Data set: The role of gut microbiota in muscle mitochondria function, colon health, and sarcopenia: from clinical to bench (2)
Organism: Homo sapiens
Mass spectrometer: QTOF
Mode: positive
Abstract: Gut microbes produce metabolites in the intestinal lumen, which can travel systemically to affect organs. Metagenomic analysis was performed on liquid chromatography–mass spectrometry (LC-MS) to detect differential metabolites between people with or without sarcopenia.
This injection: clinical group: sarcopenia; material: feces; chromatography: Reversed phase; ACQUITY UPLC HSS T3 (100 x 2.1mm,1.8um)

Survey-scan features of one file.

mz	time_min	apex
264.2	2.18	1.0e3
316.1	2.18	7.2e2
156.1	2.18	5.5e2
240.1	2.18	4.3e2
534.2	2.18	3.6e2
238.1	2.18	3.6e2
200.1	2.18	3.6e2
320.2	2.18	2.9e2
109.0	2.18	2.5e2
212.1	2.19	1.7e3
325.2	2.19	1.4e3
172.1	2.19	1.4e3
72.1	2.19	8.8e2
69.0	2.19	6.5e2
224.1	2.19	6.4e2
95.1	2.19	6.3e2
701.3	2.19	6.0e2
253.2	2.19	5.2e2
81.1	2.19	4.6e2
219.1	2.19	3.7e2
190.1	2.20	1.8e3
213.1	2.20	1.3e3
97.0	2.20	7.1e2
130.1	2.20	6.8e2
359.2	2.20	5.7e2
278.1	2.20	4.9e2
241.2	2.20	4.5e2
127.1	2.20	4.3e2
260.1	2.20	4.1e2
209.1	2.20	2.8e2
264.2	2.21	9.1e2
141.1	2.21	8.9e2
244.1	2.21	8.8e2
238.1	2.21	8.7e2
293.2	2.21	6.5e2
137.1	2.21	6.4e2
155.1	2.21	5.9e2
421.2	2.21	5.8e2
199.1	2.21	4.9e2
154.1	2.21	4.2e2
